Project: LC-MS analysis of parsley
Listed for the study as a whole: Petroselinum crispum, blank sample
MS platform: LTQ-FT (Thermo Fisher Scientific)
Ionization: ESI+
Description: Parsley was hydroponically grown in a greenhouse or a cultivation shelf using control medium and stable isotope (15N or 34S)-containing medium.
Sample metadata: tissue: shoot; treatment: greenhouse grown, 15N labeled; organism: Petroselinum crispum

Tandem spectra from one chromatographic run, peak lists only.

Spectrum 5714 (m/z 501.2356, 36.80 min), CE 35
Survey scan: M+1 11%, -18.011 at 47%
156.8705 10
244.1248 6
248.0954 9
267.2285 6
275.2900 6
297.0336 4
334.9508 13
338.2201 5
339.3531 8
349.3169 5
369.1163 17
371.1635 5
399.3787 7
402.1140 12
413.3950 5
441.7232 6
443.2001 5
457.0988 7
465.1831 19
470.9902 6
483.3331 100
486.3348 5

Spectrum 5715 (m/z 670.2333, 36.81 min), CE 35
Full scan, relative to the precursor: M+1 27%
352.8878 11
393.0627 14
399.9833 10
413.2300 9
437.0356 10
442.1622 13
448.3388 13
478.4392 13
483.4204 21
487.2489 16
490.4764 90
492.1390 14
495.1962 36
501.5599 11
509.2674 31
537.2579 24
540.8631 13
566.7915 13
627.2686 76
635.3537 26
638.8702 11
653.2584 100

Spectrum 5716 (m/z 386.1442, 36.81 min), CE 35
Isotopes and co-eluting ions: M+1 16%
127.1382 17
133.9077 51
165.0969 21
221.9713 39
222.8083 54
224.0734 54
243.1164 40
256.2611 21
287.2831 26
312.3405 37
314.0310 29
314.7108 64
316.2028 22
319.1301 24
328.3857 47
330.1818 31
341.4030 92
354.4085 17
358.2386 44
367.3227 18
368.3658 100

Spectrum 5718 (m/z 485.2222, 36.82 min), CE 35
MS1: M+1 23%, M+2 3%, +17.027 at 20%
146.9628 50
162.9346 23
222.9700 26
277.2028 14
278.2697 12
287.2797 7
297.1722 6
303.0806 9
305.0841 19
308.7318 15
320.8228 66
321.6580 7
322.7168 11
335.0768 8
336.8881 7
339.1187 47
355.2389 72
363.2240 9
392.2784 6
404.1913 6
449.1695 19
467.1602 100

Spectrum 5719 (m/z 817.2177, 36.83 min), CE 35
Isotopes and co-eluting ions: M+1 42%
287.0714 100

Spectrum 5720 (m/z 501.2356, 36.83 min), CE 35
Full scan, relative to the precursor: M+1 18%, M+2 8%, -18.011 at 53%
174.8256 8
251.1781 6
253.1381 5
278.7764 6
299.9406 4
305.3365 9
321.2981 5
332.9832 10
335.1699 15
339.2542 15
351.1015 5
365.4428 5
386.7972 5
412.9817 7
425.8688 5
441.1247 5
455.1981 5
465.1250 8
473.7201 14
481.4049 5
483.1526 100
485.9240 4

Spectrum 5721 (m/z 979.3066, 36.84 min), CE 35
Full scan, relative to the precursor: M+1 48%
287.2306 100
317.2511 47
362.9508 31
817.4219 88
935.5372 45
961.1162 45

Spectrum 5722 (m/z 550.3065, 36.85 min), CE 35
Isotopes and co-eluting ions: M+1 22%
190.9256 1
207.1541 1
297.0819 8
321.0483 3
371.1293 100

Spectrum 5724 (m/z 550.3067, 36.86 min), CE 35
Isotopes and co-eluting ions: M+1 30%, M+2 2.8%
207.1830 1
297.2308 8
321.1916 2
371.1889 100

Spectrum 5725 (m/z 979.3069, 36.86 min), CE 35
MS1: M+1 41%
286.9816 100
533.5630 35
621.2517 27
935.5634 49
961.3204 84

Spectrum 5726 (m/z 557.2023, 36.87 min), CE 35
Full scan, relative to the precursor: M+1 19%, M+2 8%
393.1499 1
395.2973 13
396.2690 2
521.2583 7
539.2398 100
540.2190 29

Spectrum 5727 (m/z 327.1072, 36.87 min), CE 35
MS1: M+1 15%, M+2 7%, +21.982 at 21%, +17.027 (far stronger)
133.0418 21
153.0675 4
165.0546 5
169.0629 3
176.9837 11
192.9780 11
197.1909 6
214.9915 6
220.9299 9
229.1543 8
232.9778 14
239.1357 5
251.0195 4
269.1830 10
270.2926 24
271.1778 4
281.1362 8
283.2125 17
291.1541 5
295.0941 3
298.9217 18
309.1547 100

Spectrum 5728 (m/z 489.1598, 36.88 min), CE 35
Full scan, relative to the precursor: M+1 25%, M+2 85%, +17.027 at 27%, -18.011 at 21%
144.9527 27
162.9806 69
191.0633 11
235.1467 12
283.1442 10
289.1417 9
296.9391 14
309.0710 22
325.3165 10
327.1839 60
335.1819 54
341.1560 76
341.9602 22
343.0706 28
357.0589 23
359.1803 17
373.1174 11
445.3540 46
453.1290 19
459.3817 10
469.6899 11
471.1342 100

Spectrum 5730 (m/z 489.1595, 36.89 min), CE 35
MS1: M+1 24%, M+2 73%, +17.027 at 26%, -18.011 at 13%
145.0346 56
147.1378 15
162.9502 51
164.9900 12
207.1256 15
235.0570 17
253.1164 12
295.2870 10
309.1475 24
311.2635 12
323.1332 14
327.1962 46
335.1425 44
341.1482 58
342.0725 16
343.1899 51
345.2475 10
357.2019 15
431.2421 16
453.2020 13
453.9292 16
471.2826 100

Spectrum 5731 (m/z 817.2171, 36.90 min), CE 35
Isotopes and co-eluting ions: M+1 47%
287.1416 100
288.0528 47

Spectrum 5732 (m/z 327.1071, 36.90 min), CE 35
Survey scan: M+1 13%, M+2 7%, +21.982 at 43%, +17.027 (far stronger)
133.0405 11
137.1188 2
146.9811 1
165.0385 3
177.0511 3
193.0743 12
197.0714 3
214.9777 8
221.1517 2
232.9603 6
239.1325 5
265.2196 2
269.3365 6
270.2094 12
281.2085 11
282.8953 5
291.1608 3
297.3209 2
299.3199 4
308.0104 2
309.1564 100
310.2820 2

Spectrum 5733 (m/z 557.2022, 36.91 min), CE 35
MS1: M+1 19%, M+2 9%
393.9099 1
395.2087 15
396.2863 4
521.2319 7
522.0590 2
539.2415 100
540.2111 26

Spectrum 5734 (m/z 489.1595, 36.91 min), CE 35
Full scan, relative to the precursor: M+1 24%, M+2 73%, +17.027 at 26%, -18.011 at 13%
146.9391 22
164.9186 8
276.9447 18
291.0841 18
297.1642 18
311.1138 65
312.1676 25
325.0285 16
327.2303 72
328.1339 21
329.2190 60
343.0923 51
359.4076 10
361.1276 51
419.2476 23
437.0925 54
438.0297 37
447.3544 18
455.2191 21
472.4846 26
473.2870 100
481.9067 10

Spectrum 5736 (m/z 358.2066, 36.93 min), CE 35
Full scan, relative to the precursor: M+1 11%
102.0565 2
160.8850 1
262.1989 3
278.0984 1
286.2006 1
314.1883 5
340.4099 100
341.1737 24
342.8460 1

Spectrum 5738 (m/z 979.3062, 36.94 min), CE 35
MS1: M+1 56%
288.1359 82
507.2493 56
818.5339 20
962.3066 100

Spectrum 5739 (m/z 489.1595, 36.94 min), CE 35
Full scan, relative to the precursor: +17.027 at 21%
147.0278 35
164.8052 11
187.2391 8
279.1305 10
297.1415 12
311.3206 45
312.2374 27
315.1653 17
325.1805 16
327.2458 35
328.3765 42
329.1300 63
343.2086 43
361.2122 58
415.3831 17
419.0127 8
437.4115 13
438.2861 22
445.0431 9
447.3629 18
473.1269 100
482.1642 10

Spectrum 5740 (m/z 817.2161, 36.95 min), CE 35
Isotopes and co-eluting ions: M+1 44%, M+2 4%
287.0792 100
288.1674 54

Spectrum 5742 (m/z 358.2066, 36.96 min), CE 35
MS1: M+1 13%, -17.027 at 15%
340.4954 26
341.1907 100

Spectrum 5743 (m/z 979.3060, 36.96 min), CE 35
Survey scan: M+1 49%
656.3003 67
673.4880 28
818.0357 31
944.4915 100

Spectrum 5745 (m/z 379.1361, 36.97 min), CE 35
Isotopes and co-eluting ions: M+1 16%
144.8864 1
167.1072 4
170.9991 4
189.0083 1
203.0513 2
217.1885 1
276.1062 2
277.2855 5
279.0610 3
312.9453 1
317.0753 1
321.2458 100
323.1552 1
332.7700 3
335.2106 1
347.4032 1
361.1818 11

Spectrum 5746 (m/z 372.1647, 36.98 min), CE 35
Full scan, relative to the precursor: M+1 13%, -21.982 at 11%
148.0129 7
188.9071 5
195.9870 9
207.0681 10
227.0379 10
235.9042 6
255.1573 31
264.2462 14
269.2520 4
270.1426 10
273.2508 6
298.1886 21
312.0142 9
323.0212 10
326.0197 4
327.1778 64
334.7324 7
341.0490 57
342.0560 7
354.2702 100
355.0702 11
362.7377 6

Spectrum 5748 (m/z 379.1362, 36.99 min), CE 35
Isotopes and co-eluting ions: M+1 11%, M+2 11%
165.0055 2
166.9968 2
171.0482 5
215.1930 1
277.0766 5
321.2055 100
333.2978 1
350.9904 1
361.3080 10

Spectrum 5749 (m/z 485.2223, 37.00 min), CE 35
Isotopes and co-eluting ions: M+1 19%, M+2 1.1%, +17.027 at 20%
146.9985 16
174.9938 2
177.0477 5
191.0785 5
207.0514 11
209.0383 2
220.8653 4
235.0376 26
239.0686 3
251.1087 2
253.0365 3
279.0680 3
283.3145 1
295.0670 15
297.1950 3
323.0872 19
325.1776 3
335.1526 2
341.1371 100
441.2738 9
451.1203 2
469.2487 6

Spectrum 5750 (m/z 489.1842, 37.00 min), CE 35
145.1300 9
147.0731 9
149.0442 14
163.0213 14
191.1225 8
223.1351 10
234.9961 15
297.0852 17
309.1804 13
311.0892 8
323.1583 22
327.2310 100
335.2343 9
341.1028 57
342.2149 13
343.2788 27
401.1690 7
443.2395 9
445.2393 19
453.0886 9
471.2472 81
477.2844 8

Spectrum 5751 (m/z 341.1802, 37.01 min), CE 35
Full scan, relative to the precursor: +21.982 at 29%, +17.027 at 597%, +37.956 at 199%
102.8935 36
119.0035 2
121.0161 2
130.9081 3
133.0553 36
146.9235 30
163.0824 3
174.9975 4
177.0605 11
191.0159 20
207.1106 18
221.1282 10
235.0441 84
239.1184 6
249.9541 2
251.0890 3
253.1159 9
278.9464 9
283.1146 2
295.0428 49
297.1601 6
323.0888 100

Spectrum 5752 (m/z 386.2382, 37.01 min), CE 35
235.0631 2
295.0704 1
323.1174 5
341.1065 100

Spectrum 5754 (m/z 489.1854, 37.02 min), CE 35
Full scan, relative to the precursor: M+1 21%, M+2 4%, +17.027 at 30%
145.1420 8
162.8188 4
206.9497 5
208.8813 5
235.1624 10
295.2104 5
297.1366 10
309.2089 8
311.0754 5
323.0612 7
327.0837 100
335.2784 6
341.1564 33
342.0419 8
343.1130 14
349.0318 4
357.2227 7
431.2203 9
445.1640 20
453.1676 8
471.1128 34
477.2906 5

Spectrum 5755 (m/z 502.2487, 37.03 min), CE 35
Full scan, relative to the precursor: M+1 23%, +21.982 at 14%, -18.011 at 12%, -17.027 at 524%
178.0320 1
191.0265 100
192.8349 1
195.0362 5
208.9809 11
305.3502 1
322.2668 5
324.2282 2
333.1988 1
339.3163 2
342.1754 1
351.0711 1
351.9740 1
352.6625 20
370.3254 2
374.8560 1
394.0836 2
410.7334 6
436.0405 2
466.3662 9
484.2101 23
485.3064 2

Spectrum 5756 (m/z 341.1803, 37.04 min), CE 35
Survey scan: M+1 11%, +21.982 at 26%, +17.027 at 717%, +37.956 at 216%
102.9778 37
118.9328 3
130.9983 4
133.0298 37
147.0032 32
162.9641 4
175.0907 2
177.0346 12
191.0422 24
207.0438 24
219.0154 2
221.0444 13
235.0871 89
239.1493 9
248.7500 4
249.7812 3
251.1190 3
253.0907 11
279.0417 10
295.0534 47
297.1631 6
323.1403 100

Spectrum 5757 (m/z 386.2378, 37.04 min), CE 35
234.9211 3
323.1586 5
341.0767 100

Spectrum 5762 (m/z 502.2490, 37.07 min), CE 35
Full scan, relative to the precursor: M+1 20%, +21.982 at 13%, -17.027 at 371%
161.0027 2
184.0426 2
190.9630 100
195.1669 5
209.1485 23
280.0940 3
294.2807 5
309.0233 6
321.2880 3
322.2300 4
341.4001 2
342.2366 3
352.2248 8
352.9794 13
374.8461 2
410.9474 5
443.7884 2
466.0754 4
469.0182 2
484.2279 32
485.2595 4
493.3260 2

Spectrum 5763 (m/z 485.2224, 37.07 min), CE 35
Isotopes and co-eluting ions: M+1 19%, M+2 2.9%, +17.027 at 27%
146.0939 12
208.8590 10
235.0480 17
239.0569 14
279.2202 9
305.2873 12
308.8425 23
321.8872 20
324.1538 14
335.2317 28
336.1017 36
341.0930 100
354.1680 9
355.2579 12
366.2511 12
429.0831 18
440.2279 8
441.2792 14
468.2448 82
469.2392 10
472.2248 14
477.3257 11

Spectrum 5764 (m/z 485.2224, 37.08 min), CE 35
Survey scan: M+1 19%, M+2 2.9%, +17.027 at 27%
146.8874 19
174.9728 3
177.0359 6
190.9534 8
207.0504 9
209.1822 2
220.9541 4
235.0570 25
239.2558 2
251.1057 1
253.0931 3
279.0756 2
283.2417 2
295.1084 15
297.0121 2
323.1016 26
325.0108 2
335.3085 3
341.1096 100
441.2190 7
451.1252 1
469.2924 6

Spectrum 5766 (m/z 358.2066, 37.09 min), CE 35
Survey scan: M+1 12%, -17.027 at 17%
287.1785 1
313.1237 1
316.0839 1
341.3440 20
342.2243 100

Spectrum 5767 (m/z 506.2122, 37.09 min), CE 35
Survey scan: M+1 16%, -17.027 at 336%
165.0196 13
166.8047 8
183.0531 8
213.0189 22
266.9985 10
298.1555 9
309.1710 10
326.4047 14
327.1373 49
330.3131 9
335.1051 10
343.2816 14
349.3164 10
352.7440 8
361.0342 11
374.8676 49
397.3372 13
447.0980 16
465.2791 100
470.0858 23
488.1565 53
497.9321 24

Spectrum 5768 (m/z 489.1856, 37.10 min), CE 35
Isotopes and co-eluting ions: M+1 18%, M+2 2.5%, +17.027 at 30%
144.9656 5
265.0631 5
275.2033 6
277.1800 12
283.1739 7
297.2301 7
311.2921 42
312.2605 5
327.1217 56
328.2422 100
341.1121 10
342.2313 21
343.1666 10
357.4050 8
359.9630 6
402.2699 8
437.0372 11
445.3493 6
446.1371 5
455.1567 9
472.3802 20
473.0559 6

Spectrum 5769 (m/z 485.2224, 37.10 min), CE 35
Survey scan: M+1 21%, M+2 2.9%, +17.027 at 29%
175.0107 21
177.0215 10
191.1140 9
192.0407 13
211.2520 11
221.2828 19
234.9147 20
246.0288 10
264.2328 12
279.2102 12
321.3709 15
335.3043 49
336.3120 27
341.0789 49
412.3080 13
427.2482 12
440.4430 33
441.9387 25
449.9712 19
468.2847 100
469.0998 22
477.2334 23

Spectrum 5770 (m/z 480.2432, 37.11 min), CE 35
151.0513 4
295.1201 2
317.1660 53
318.1000 100
319.1433 4
349.2434 4
350.2702 3
436.1611 3
437.2555 2
462.1610 4
471.0428 2

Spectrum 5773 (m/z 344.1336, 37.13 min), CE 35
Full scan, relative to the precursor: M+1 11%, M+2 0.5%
118.9185 2
146.9904 67
164.9552 100
180.0042 11
181.9455 8
308.0229 1
308.8532 16
327.0679 3

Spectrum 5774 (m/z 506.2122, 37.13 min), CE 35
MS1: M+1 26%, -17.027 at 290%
164.8328 7
213.1217 9
245.0889 11
282.1683 21
326.8069 72
329.8913 6
375.3317 25
376.0070 8
378.7856 8
415.6961 7
446.1247 17
447.1583 11
448.5186 9
456.2350 16
461.1622 12
465.3166 100
468.2331 11
469.5274 8
470.1721 7
475.4040 8
488.1942 60
497.7871 9

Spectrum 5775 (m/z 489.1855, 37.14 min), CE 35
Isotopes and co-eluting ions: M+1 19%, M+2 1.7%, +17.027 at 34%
180.9574 6
218.0222 5
235.0521 5
297.2082 9
297.8287 5
311.2591 68
312.2079 8
327.1723 85
328.2383 100
341.3590 11
342.2921 7
343.1933 15
381.3056 6
402.3406 9
409.1698 7
437.0858 17
454.3012 7
455.3001 11
472.2623 28
473.1897 5
474.2421 4
481.2680 9

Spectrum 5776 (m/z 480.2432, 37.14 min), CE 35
151.1164 6
317.0867 40
318.0965 100
319.3403 3
348.2129 1
349.2860 5
350.2744 2
354.2282 1
376.3255 1
404.1842 2
444.2867 3
462.1346 4

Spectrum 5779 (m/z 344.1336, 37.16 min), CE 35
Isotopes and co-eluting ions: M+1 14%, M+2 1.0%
119.0025 1
146.9404 68
164.9699 100
179.9921 11
181.9541 9
308.3533 4
309.0451 13
326.3903 1
327.1604 3

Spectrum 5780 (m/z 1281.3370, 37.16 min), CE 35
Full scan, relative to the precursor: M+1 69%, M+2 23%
774.6381 100
1119.0790 85

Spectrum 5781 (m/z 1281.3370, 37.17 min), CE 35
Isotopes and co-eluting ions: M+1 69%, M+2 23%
591.3066 90
763.1336 53
808.3447 38
1052.4530 100
1149.4534 74
1220.6655 82

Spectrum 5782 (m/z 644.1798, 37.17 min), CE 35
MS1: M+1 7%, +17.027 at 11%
288.0803 1
317.1595 7
318.2271 23
319.1059 17
320.1687 12
384.3511 1
430.4383 2
479.2459 15
480.1149 39
481.2616 56
482.1931 100
495.3641 1
496.1351 2
524.0540 1
625.3446 1
626.2012 3
634.6879 1
637.8308 2

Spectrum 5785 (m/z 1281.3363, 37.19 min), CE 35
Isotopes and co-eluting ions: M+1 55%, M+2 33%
781.2877 13
1119.1001 24
1263.1047 100

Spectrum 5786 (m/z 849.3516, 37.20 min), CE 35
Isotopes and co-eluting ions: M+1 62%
477.1663 4
609.3637 4
625.4092 4
667.2961 6
671.2657 4
683.2606 5
701.3185 9
719.3376 14
785.3375 9
787.3965 9
795.3640 6
802.6414 6
803.3943 41
804.3100 5
805.4736 5
812.5765 5
813.3165 24
820.4465 8
821.3870 58
830.4903 17
831.3411 100
832.4321 7

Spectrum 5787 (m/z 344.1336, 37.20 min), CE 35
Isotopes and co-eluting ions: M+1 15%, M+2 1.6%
147.0561 60
148.0307 97
161.9482 7
165.0821 100
166.0570 87
180.0135 11
181.0823 6
207.1654 4
255.2111 7
279.3359 7
280.8339 12
287.1137 7
289.1540 11
295.3200 7
299.2018 5
300.9652 18
309.2186 27
309.8957 16
317.2354 5
322.6926 8
327.2249 41
336.1991 5

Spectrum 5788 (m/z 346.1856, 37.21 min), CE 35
119.0686 15
119.9306 19
146.9552 44
148.0760 9
148.9925 18
163.0726 24
165.0786 36
166.1260 57
167.0487 67
181.0740 9
218.2696 21
240.9929 12
272.1165 12
276.2383 9
300.1598 9
313.9336 14
319.1359 21
321.2821 13
325.2071 100
328.2224 81
334.3091 19
336.7875 14

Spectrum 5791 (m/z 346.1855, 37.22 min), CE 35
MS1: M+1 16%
146.9767 40
147.9730 66
148.8814 25
165.0181 100
166.1714 50
167.0425 47
167.8786 23
181.8326 27
260.2752 20
274.2197 12
284.1522 18
286.1050 10
288.2470 13
291.9626 12
300.0377 22
300.8976 17
301.9763 12
310.7895 34
318.1964 12
325.0823 59
327.0264 25
328.0911 69

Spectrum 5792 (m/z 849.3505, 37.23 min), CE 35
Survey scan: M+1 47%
477.1189 4
607.2723 4
625.3015 5
667.4767 4
683.3677 5
701.4185 7
719.2995 13
785.2634 12
787.3707 9
795.4896 4
802.3313 7
803.3369 47
804.4661 5
805.4612 4
812.5806 5
813.3190 24
820.4797 10
821.4072 56
822.3943 4
830.3069 17
831.3882 100
832.4705 7

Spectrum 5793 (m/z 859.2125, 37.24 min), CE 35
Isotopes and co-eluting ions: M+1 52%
287.0858 80
329.1304 8
353.3972 8
392.8547 5
417.4003 4
433.2396 18
442.9411 6
448.0712 5
449.3275 14
503.0358 6
535.1651 30
547.3447 7
553.1393 5
576.4710 6
592.9329 11
595.3525 4
611.1601 16
652.7219 5
696.9124 100
726.8968 7
823.5930 11
825.2311 7

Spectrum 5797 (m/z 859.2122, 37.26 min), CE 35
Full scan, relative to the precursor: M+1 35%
287.1656 65
329.3109 8
353.0793 16
383.3932 11
397.0461 10
433.1841 16
449.0945 56
485.3924 7
533.1106 7
535.2139 38
541.3116 11
556.9268 7
595.2341 20
610.9961 23
683.3893 8
697.0473 100
708.5562 7
727.2912 52
797.5710 7
815.3199 7
840.1649 11
841.2701 9

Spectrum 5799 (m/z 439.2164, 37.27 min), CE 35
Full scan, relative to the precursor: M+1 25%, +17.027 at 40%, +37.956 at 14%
130.9790 4
147.0401 5
185.1016 6
259.0349 9
264.7694 3
277.2297 12
289.1397 4
303.1519 5
306.9764 11
323.2612 5
339.2544 4
357.3049 10
363.2174 4
379.2354 9
381.2864 7
391.2176 9
393.3274 5
394.9942 9
403.1895 12
408.8341 4
411.2946 8
421.1167 100

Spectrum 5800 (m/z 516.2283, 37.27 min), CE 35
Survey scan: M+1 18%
220.9715 7
231.0547 56
248.9654 14
283.2997 14
287.0209 17
302.9333 10
304.8735 44
337.1454 21
354.2188 10
371.0432 6
376.7206 10
389.0101 29
405.8341 13
407.0483 100
424.7889 87
435.8223 7
456.1899 20
471.8155 12
473.4034 8
478.8251 9
480.8166 27
497.8725 46

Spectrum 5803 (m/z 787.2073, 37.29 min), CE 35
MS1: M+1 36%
287.0639 100

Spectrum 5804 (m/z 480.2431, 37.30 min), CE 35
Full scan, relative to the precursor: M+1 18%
148.9926 5
277.2922 8
283.1082 10
291.2086 15
301.2177 15
317.2765 9
318.2698 12
319.1806 60
333.2055 6
349.2780 100
350.2413 14
351.1491 8
361.2281 22
402.3337 6
403.1308 19
407.2939 16
409.1148 8
416.9126 7
433.2388 6
437.2536 8
445.2597 19
463.1644 60
